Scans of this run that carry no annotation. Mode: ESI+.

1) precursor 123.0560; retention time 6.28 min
79.017 9
80.044 10
90.946 9
99.946 6
100.023 13
105.048 6
105.072 5
114.969 13
123.056 100

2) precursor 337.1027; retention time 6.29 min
86.058 17
99.045 18
113.133 17
123.083 10
123.110 16
137.052 14
145.052 17
151.078 17
151.099 14
164.990 13
192.932 13
198.952 10
203.128 17
205.080 14
207.056 16
215.025 16
217.084 16
225.009 17
247.118 10
279.931 11
287.150 11
294.057 10
297.137 11
309.179 8
313.030 19
313.211 9
335.130 23
337.107 100

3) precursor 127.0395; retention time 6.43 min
81.027 7
84.047 11
84.959 100
86.053 7
86.098 13
97.991 7
102.969 7
109.023 11
110.975 5
112.025 8
117.961 7
127.037 87

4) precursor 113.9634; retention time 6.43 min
88.991 62
89.949 67
91.002 62
96.044 100
113.963 67

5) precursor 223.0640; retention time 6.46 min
89.059 26
114.952 25
124.006 22
134.097 44
142.919 25
149.134 27
166.041 28
166.080 32
173.005 21
180.002 33
181.022 24
185.038 19
190.995 13
204.015 17
207.032 100
208.039 48
209.010 13
216.967 24

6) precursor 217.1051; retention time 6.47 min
123.083 16
130.048 15
134.012 20
157.088 17
158.923 19
166.045 16
172.075 16
184.060 25
192.999 12
194.109 21
196.992 5
215.125 14
217.108 100

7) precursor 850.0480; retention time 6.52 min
80.946 8
162.066 13
179.072 10
204.862 12
234.943 8
272.135 8
288.007 9
295.150 8
305.966 12
340.915 9
352.881 11
360.932 9
438.879 11
467.408 10
482.996 10
496.393 9
501.007 11
508.957 8
511.709 9
594.710 8
625.837 8
655.988 11
665.018 8
675.995 8
677.001 14
693.978 8
695.989 9
709.413 9
760.751 9
765.031 8
783.172 8
783.253 8
787.993 11
808.005 100
808.999 9
850.051 20

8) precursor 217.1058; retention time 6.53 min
80.946 11
113.985 8
121.948 11
125.058 9
134.936 10
143.014 18
161.020 12
163.117 14
175.041 12
181.080 8
181.120 16
183.105 11
186.012 12
193.016 7
195.038 17
201.112 15
217.103 100

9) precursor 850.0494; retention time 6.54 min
132.986 21
155.984 9
175.984 10
216.145 10
228.911 10
233.102 11
236.963 9
244.968 14
245.932 13
264.939 11
265.022 9
319.936 11
337.954 9
352.937 9
368.146 11
377.176 13
383.258 10
409.919 9
423.021 13
442.072 12
502.904 12
511.900 11
537.258 10
544.965 11
583.980 9
584.952 9
588.014 11
675.975 19
677.992 9
729.810 12
760.436 9
807.942 11
808.001 100
809.002 23
815.082 9
850.047 41

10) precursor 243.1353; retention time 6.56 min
97.064 51
97.963 48
108.042 56
113.065 43
113.992 75
123.119 71
125.060 60
130.957 38
137.942 43
143.996 71
156.003 33
177.970 63
177.994 56
180.125 51
184.991 52
190.154 51
197.189 49
203.011 41
209.156 59
225.138 27
227.204 100
240.051 38

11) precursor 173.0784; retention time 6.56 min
84.962 8
90.980 7
100.028 7
109.067 7
109.097 11
114.092 7
128.984 8
131.984 12
132.011 17
146.076 13
150.013 28
155.106 6
157.075 7
166.985 13
173.077 100

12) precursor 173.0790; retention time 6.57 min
84.962 4
107.903 6
109.101 5
128.955 9
130.945 7
131.063 8
132.003 22
134.009 6
138.062 5
150.017 14
154.971 6
154.993 4
173.079 100

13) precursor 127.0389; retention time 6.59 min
84.080 11
84.961 64
85.084 10
109.008 9
109.099 10
115.029 3
115.046 10
116.968 6
127.040 100

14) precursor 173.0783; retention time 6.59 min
76.075 9
131.001 10
132.003 34
133.008 17
135.051 12
140.950 6
150.015 28
157.083 6
161.046 14
162.034 12
173.078 100

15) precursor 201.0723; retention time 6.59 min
77.105 16
85.049 12
88.009 10
108.043 19
109.084 18
113.981 15
115.998 15
123.078 13
126.127 7
128.949 13
139.113 12
140.073 12
142.075 13
146.076 12
150.004 26
155.979 21
159.005 15
176.999 11
177.977 16
182.119 11
201.073 100

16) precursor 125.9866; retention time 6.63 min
79.021 8
84.959 100
101.999 8
103.092 6
115.031 6
115.963 9
116.001 7
123.022 10

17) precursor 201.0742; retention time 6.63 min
86.058 10
88.967 15
89.120 12
116.971 5
131.987 10
135.004 5
152.967 7
174.094 16
178.117 15
184.139 17
201.073 100

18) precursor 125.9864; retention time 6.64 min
82.064 11
84.959 100
85.963 20
101.034 14
102.952 9
102.971 16
110.025 7
121.001 9

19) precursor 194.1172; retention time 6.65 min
80.948 10
95.086 8
107.045 5
107.918 10
121.030 8
124.964 7
131.907 9
133.991 9
134.926 7
135.042 14
136.009 13
141.977 9
150.068 8
153.976 9
157.009 12
167.072 7
176.049 11
194.116 100

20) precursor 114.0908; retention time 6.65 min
99.067 21
114.092 100

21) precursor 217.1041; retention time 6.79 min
85.066 10
90.976 11
120.042 14
120.081 11
131.083 14
132.987 5
133.970 19
134.894 20
135.009 9
140.996 13
143.997 9
146.992 4
148.982 15
173.080 14
174.988 9
176.962 23
179.023 14
192.962 12
194.984 9
195.121 5
200.131 7
207.036 9
217.106 100

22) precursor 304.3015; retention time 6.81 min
91.053 6
113.059 26
121.013 10
131.002 8
168.033 10
169.102 11
191.023 8
210.982 11
212.235 16
213.239 8
219.139 12
220.938 8
221.014 6
238.027 13
254.905 13
263.032 11
263.182 4
279.957 15
280.052 8
302.315 10
304.301 100

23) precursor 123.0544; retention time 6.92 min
79.053 11
88.025 10
95.049 7
97.010 9
100.025 10
105.053 9
106.029 8
109.029 14
109.939 8
116.966 9
123.055 100

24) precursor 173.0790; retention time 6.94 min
84.959 7
103.076 6
122.016 12
132.004 5
143.039 7
144.977 6
149.946 5
150.016 17
155.100 6
173.079 100

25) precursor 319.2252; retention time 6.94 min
87.043 10
106.027 17
111.081 12
115.077 12
132.973 13
132.990 18
142.915 14
145.084 17
152.948 12
200.020 9
201.084 13
208.008 16
226.108 11
227.183 12
232.016 19
234.871 13
249.985 10
251.091 11
279.024 15
298.136 5
317.162 9
317.210 16
319.226 100

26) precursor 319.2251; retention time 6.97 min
115.068 11
122.058 7
122.104 12
123.087 9
132.981 4
135.000 7
203.064 11
209.083 7
217.087 11
235.158 5
241.142 8
243.079 16
250.017 6
251.046 11
252.986 6
265.908 12
272.006 7
277.217 11
280.027 6
280.993 15
289.911 10
298.159 12
299.204 14
317.161 10
319.226 100

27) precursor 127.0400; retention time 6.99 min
80.049 10
82.065 12
84.958 40
86.073 13
95.005 13
101.017 17
102.972 10
108.023 16
124.034 14
127.039 100

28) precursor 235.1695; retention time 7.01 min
101.059 18
109.106 17
129.049 8
131.047 12
147.059 17
162.142 16
165.898 11
192.063 20
192.923 14
194.921 11
194.965 23
201.117 23
216.143 11
228.022 11
233.190 14
235.172 100

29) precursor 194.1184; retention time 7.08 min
109.099 7
109.925 12
135.044 38
152.943 7
179.091 11
194.122 100

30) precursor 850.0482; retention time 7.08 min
123.106 9
129.940 8
184.979 12
209.123 7
226.998 10
236.970 17
238.111 8
260.135 10
311.181 10
321.931 7
322.933 7
328.974 7
332.271 11
345.841 7
359.944 10
378.976 10
402.993 8
403.014 10
440.174 8
461.024 10
477.352 10
492.018 14
562.909 7
576.791 9
579.192 11
655.976 10
666.806 11
675.994 8
699.334 11
718.976 8
783.008 9
808.004 100
809.003 19
810.008 18
833.303 9
847.093 7

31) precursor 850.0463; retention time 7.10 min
131.960 14
162.968 12
180.947 8
183.951 10
184.077 7
235.977 7
247.930 8
250.920 12
251.917 11
252.954 9
262.140 8
316.947 9
319.932 10
331.969 9
352.920 9
355.163 9
367.954 11
391.135 10
404.899 8
423.038 8
444.034 10
470.042 9
605.815 9
642.504 10
644.970 9
674.126 10
709.811 7
723.186 10
731.040 8
741.964 7
749.910 9
767.224 7
808.004 100
808.996 41
827.972 15
832.704 12

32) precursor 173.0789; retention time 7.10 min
79.056 5
84.958 8
115.071 3
119.942 8
126.098 10
128.061 13
128.985 10
132.006 10
132.966 9
140.068 8
150.012 17
155.084 7
156.136 8
157.084 7
173.080 100

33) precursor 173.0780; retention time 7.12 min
98.096 6
102.970 6
110.108 8
132.002 23
139.074 6
150.013 12
165.068 6
173.079 100

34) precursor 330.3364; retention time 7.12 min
82.072 12
107.088 9
109.043 13
109.097 10
129.053 7
131.074 10
132.985 19
138.054 6
145.020 10
150.971 8
154.998 8
158.044 11
166.079 10
197.074 6
203.023 7
206.953 6
207.035 10
207.061 6
211.061 10
212.934 8
216.031 13
217.083 10
219.091 11
259.878 12
262.759 7
264.004 11
281.246 11
282.173 11
286.323 10
287.025 11
294.107 10
312.322 13
328.143 10
328.355 8
328.651 14
330.339 100

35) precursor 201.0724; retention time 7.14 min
84.081 13
112.085 11
117.934 15
119.062 10
123.086 16
123.119 10
128.950 12
132.985 13
154.121 13
170.094 18
177.976 15
180.092 16
180.924 11
201.074 100

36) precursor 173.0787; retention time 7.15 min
84.959 9
85.963 6
112.110 5
112.948 6
113.884 8
114.052 6
115.075 6
131.927 7
132.002 13
140.979 6
150.014 17
155.008 6
173.077 100

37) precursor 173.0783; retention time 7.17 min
84.958 4
90.902 4
100.073 8
130.089 7
130.969 6
132.007 2
139.076 5
146.052 6
146.119 5
150.014 25
153.955 7
155.106 4
164.029 6
168.026 10
173.079 100

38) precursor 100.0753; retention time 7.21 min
78.997 3
88.020 1
93.055 3
97.008 4
97.029 12
100.076 100

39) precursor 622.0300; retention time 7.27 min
125.059 2
137.057 3
151.057 2
183.962 3
186.960 3
189.051 2
208.972 4
215.923 2
225.932 4
227.933 4
243.940 4
244.924 3
245.930 3
246.917 3
247.936 2
248.931 4
252.935 3
267.930 5
269.936 5
289.939 2
292.920 2
309.953 2
334.960 3
350.969 4
351.224 2
351.980 2
353.949 4
392.039 3
413.961 7
419.157 3
475.991 3
477.984 7
483.126 3
540.004 9
558.015 10
622.030 100

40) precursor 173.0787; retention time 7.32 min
84.959 9
115.034 6
115.080 8
131.929 11
132.005 4
139.108 5
148.981 3
150.015 36
153.959 5
155.974 11
160.062 6
162.968 9
171.094 6
173.079 100

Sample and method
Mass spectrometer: maXis 4G
Run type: blank
Method: maXis 4G LC-MS
Study: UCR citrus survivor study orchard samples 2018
